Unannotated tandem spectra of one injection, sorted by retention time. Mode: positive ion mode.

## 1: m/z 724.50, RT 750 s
m/z	height [%]
499.1077	66.4
500.1174	10.7
542.2255	16.1
669.1926	19.3
701.2123	27.1
702.2291	14.3
703.2042	100.0
704.2017	45.0
705.1984	22.3
707.2936	12.7
709.3392	14.7
719.2285	86.7
720.2350	38.9
721.2335	17.2

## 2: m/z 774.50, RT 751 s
m/z	height [%]
504.2710	57.1
542.2268	100.0
543.2349	30.6
544.2157	29.6
754.4095	49.6
755.4037	28.2
758.2206	66.7
759.2092	50.8
760.2071	72.3
761.2024	43.9
763.4323	50.7
766.0139	36.2
768.0103	31.6
770.4279	29.5

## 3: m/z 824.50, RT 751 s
m/z	height [%]
120.0801	31.1
488.2919	30.5
504.2724	92.9
542.2299	100.0
690.1140	30.4
694.1119	28.0
801.3961	33.6
806.7147	28.3
808.0222	34.5
809.9984	48.0
812.4378	27.7
818.7042	32.1
819.2629	33.9
822.8361	26.7

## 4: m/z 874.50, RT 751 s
m/z	height [%]
159.0899	26.1
504.2764	100.0
542.2322	57.1
697.3882	27.7
815.4324	28.4
853.4081	34.0
857.4399	45.4
858.4469	33.2
859.4532	48.5
860.8110	31.4
861.4274	34.1
862.9528	41.9
868.0167	28.6
871.4308	27.0

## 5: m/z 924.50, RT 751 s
m/z	height [%]
412.2875	39.8
430.2967	52.7
431.3003	14.9
448.3060	39.5
449.3083	9.4
466.3169	100.0
467.3199	36.9
504.2717	12.0
542.2287	15.0
901.4636	14.7
902.4856	11.7
905.2817	10.7
908.0107	9.9
914.8094	10.1

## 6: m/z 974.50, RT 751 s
m/z	height [%]
488.2964	18.7
489.2981	4.7
504.2694	100.0
505.2737	35.6
506.2703	13.9
526.2433	5.5
542.2189	4.9
953.6102	22.1
954.6049	13.2
955.6133	5.7
969.5788	79.4
970.5849	43.4
971.5833	24.3
972.5851	9.8

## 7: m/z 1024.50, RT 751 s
m/z	height [%]
504.2690	23.1
542.2276	72.4
543.2295	24.2
544.2223	14.3
1001.0595	12.2
1003.2537	13.0
1007.5366	100.0
1008.5339	71.4
1009.5306	42.4
1010.3981	15.0
1010.5309	15.8
1011.4935	16.9
1012.5619	10.8
1016.5343	13.6

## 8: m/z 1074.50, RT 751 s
m/z	height [%]
504.2749	83.0
542.2309	76.8
1052.5186	73.2
1057.5221	66.2
1061.5908	83.0
1061.9301	75.8
1062.2512	100.0
1062.5978	79.4
1064.4447	53.7
1065.4153	59.4
1065.5449	53.8
1068.3307	55.4
1069.6206	53.7
1071.5236	66.6

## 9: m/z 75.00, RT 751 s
m/z	height [%]
51.0221	2.3
53.0011	10.0
53.0371	4.8
55.0529	5.8
58.0631	4.4
59.0483	100.0
60.0522	4.3
60.0806	6.9
61.0274	15.0
65.0379	5.3
69.0425	13.7
70.0628	5.1
72.0470	3.7
72.0785	9.4

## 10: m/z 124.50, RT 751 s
m/z	height [%]
55.0547	11.1
58.0654	24.9
59.0497	49.2
59.0733	16.1
65.0379	17.2
72.0806	16.3
73.0659	15.5
91.0565	15.3
103.0566	11.9
114.0915	12.6
118.0867	100.0
119.0902	25.2
121.0290	34.0
121.0943	12.3

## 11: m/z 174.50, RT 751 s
m/z	height [%]
67.0544	33.7
73.0646	51.0
81.0694	39.6
93.0709	32.6
105.0690	62.3
107.0496	40.5
115.0565	43.0
129.0675	34.0
135.0454	52.2
149.0220	100.0
150.0253	36.5
152.0605	32.2
158.1490	33.0
163.0398	45.4

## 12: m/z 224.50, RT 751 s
m/z	height [%]
57.0703	24.9
93.0682	36.1
95.0844	25.1
149.0213	100.0
159.0655	32.9
165.0548	33.0
179.1422	29.1
197.1564	29.9
205.1568	79.4
207.1577	29.1
214.1757	33.6
217.1076	32.6
219.1738	34.6
220.1775	32.2

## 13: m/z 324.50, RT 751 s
m/z	height [%]
85.0274	13.2
229.0998	22.4
268.1442	17.2
269.1261	19.4
275.1026	29.9
296.1405	70.2
297.1353	29.5
307.1375	18.0
314.1489	100.0
314.2321	74.0
315.1351	88.0
315.2369	17.9
316.1375	14.2
317.1143	16.2

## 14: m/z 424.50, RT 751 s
m/z	height [%]
158.0827	6.4
185.1287	5.8
199.1497	5.9
209.1338	9.6
213.1639	5.5
227.1461	9.8
319.2437	19.5
320.2496	5.5
337.2551	38.4
338.2612	10.4
412.2861	100.0
413.2909	31.2
414.2972	18.5
415.3033	5.4

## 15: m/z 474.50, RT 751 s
m/z	height [%]
209.1326	6.7
319.2429	16.0
337.2532	39.0
338.2567	12.3
412.2843	100.0
413.2903	73.9
414.2934	11.2
430.2940	46.7
431.2989	17.6
448.3048	24.6
449.3094	9.7
463.2648	5.7
466.3154	39.2
467.3205	15.0

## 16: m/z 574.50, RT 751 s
m/z	height [%]
517.2494	85.8
526.2537	78.3
542.2289	45.2
551.2216	78.9
553.2119	41.5
555.3177	52.7
557.2405	100.0
558.3298	56.8
559.1574	80.8
560.3146	65.4
568.2630	40.6
569.2038	43.6
571.2724	46.2
572.2449	42.8

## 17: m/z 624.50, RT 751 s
m/z	height [%]
355.0677	49.9
381.3134	21.2
399.3258	34.0
414.2962	16.9
417.3364	23.8
542.2283	100.0
543.2281	22.5
602.1866	19.9
610.1840	86.7
611.1849	65.2
612.1758	33.8
616.1540	35.1
617.1638	16.9
619.2341	28.8

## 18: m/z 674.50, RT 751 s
m/z	height [%]
299.1362	60.4
315.1178	52.1
333.1104	41.3
429.0912	24.1
429.1617	55.3
529.2094	44.7
542.2277	82.2
631.2418	31.8
651.3506	25.7
663.2698	31.7
664.2882	32.2
665.2433	43.1
667.3513	100.0
668.3570	42.0

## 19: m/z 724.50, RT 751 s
m/z	height [%]
481.1060	10.5
499.1119	51.6
500.1169	16.7
501.1125	9.6
542.2284	16.9
669.1946	10.8
701.2236	30.2
703.2047	100.0
704.2084	48.9
705.2140	14.9
706.2240	11.6
719.2361	66.3
720.2358	30.6
721.2222	23.1

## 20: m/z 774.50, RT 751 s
m/z	height [%]
504.2744	45.2
542.2270	100.0
543.2291	43.9
690.0806	29.7
755.4129	41.3
757.1982	28.5
758.2271	46.7
759.2302	40.7
760.2435	27.5
762.4120	44.2
763.4199	41.6
764.0182	38.1
764.3296	35.4
766.0084	34.8

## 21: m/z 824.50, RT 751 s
m/z	height [%]
120.0812	27.2
159.0925	41.6
488.2987	28.6
504.2689	82.9
542.2253	100.0
543.2415	30.2
544.2408	30.1
676.1217	29.7
802.5185	27.2
803.2908	28.0
803.4503	27.1
806.7106	27.1
807.4367	44.2
813.4191	51.5

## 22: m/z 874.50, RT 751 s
m/z	height [%]
504.2693	97.0
542.2253	100.0
543.2232	42.5
830.3522	32.6
850.4546	39.5
854.4090	37.1
855.5290	39.8
857.4359	78.2
858.4648	46.7
861.1185	40.1
864.1465	33.3
864.4594	33.4
865.4041	38.2
872.7406	38.3

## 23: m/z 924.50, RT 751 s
m/z	height [%]
412.2856	38.6
430.2957	34.1
431.2978	12.5
448.3036	40.1
466.3162	100.0
467.3163	29.4
504.2783	17.0
542.2273	14.1
863.9684	10.2
906.7283	10.0
907.3370	16.8
911.3749	10.1
913.5250	13.5
921.3024	10.2

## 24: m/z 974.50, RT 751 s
m/z	height [%]
488.2948	17.2
489.3061	4.8
504.2719	100.0
505.2754	36.0
506.2722	13.6
542.2242	7.2
933.6321	7.3
953.6077	28.0
954.6204	13.7
955.6094	7.4
969.5847	80.7
970.5873	47.4
971.5858	28.1
972.5895	9.1

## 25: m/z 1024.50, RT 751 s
m/z	height [%]
504.2699	19.5
542.2307	56.6
543.2339	22.2
544.2260	17.2
1002.5101	13.9
1005.2283	21.4
1007.5364	100.0
1008.5411	67.1
1009.5403	41.3
1010.5618	14.3
1012.4973	17.3
1012.6309	13.7
1013.3801	13.7
1021.5214	15.3

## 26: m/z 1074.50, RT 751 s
m/z	height [%]
504.2754	100.0
542.2292	76.8
1034.7946	40.8
1047.8998	45.5
1050.5715	44.0
1053.4275	38.2
1054.2213	57.8
1055.1143	42.6
1061.6046	55.1
1061.9232	56.6
1062.2344	68.8
1062.5994	38.3
1065.9238	39.6
1068.5319	45.9

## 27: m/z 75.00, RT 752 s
m/z	height [%]
51.0214	4.8
53.0018	17.3
53.0364	7.6
56.0501	8.3
58.0293	3.4
59.0495	100.0
60.0456	8.6
60.0802	23.2
61.0328	17.4
63.9985	3.5
65.0388	3.6
69.0437	12.3
70.0654	7.4
72.0820	6.3

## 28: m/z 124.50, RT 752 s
m/z	height [%]
58.0661	39.6
59.0494	28.4
59.0734	12.4
65.0393	16.6
72.0817	13.5
73.0650	14.8
81.0684	8.9
93.0564	10.2
114.0950	8.0
118.0887	100.0
119.0919	7.3
120.0778	7.8
121.0311	18.1
122.0983	11.7

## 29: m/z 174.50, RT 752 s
m/z	height [%]
73.0643	51.8
93.0706	33.0
105.0709	39.4
107.0762	32.8
133.0650	33.7
135.0428	74.6
135.1028	62.1
149.0228	100.0
152.1422	47.2
156.0819	31.2
158.0951	30.4
163.0377	72.4
165.0976	45.0
171.1533	47.8

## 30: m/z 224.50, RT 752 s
m/z	height [%]
57.0694	17.2
81.0686	18.3
91.0557	18.6
95.0853	20.0
149.0242	63.9
159.0664	27.1
161.1325	21.4
203.1455	18.1
205.1593	100.0
206.1634	18.0
207.1627	18.4
217.1068	19.7
219.1705	19.8
220.1815	46.9

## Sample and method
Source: Homo sapiens
Instrument: TripleTOF 5600+
Study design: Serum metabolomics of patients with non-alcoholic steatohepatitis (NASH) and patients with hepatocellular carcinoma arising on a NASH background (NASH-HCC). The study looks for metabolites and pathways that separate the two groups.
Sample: material: serum; method: SWATH positive mode; clinical group: NASH with hepatocellular carcinoma
Study: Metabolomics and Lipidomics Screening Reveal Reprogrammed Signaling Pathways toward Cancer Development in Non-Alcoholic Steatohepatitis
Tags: NASH, HCC, Cancer, Metabolomics
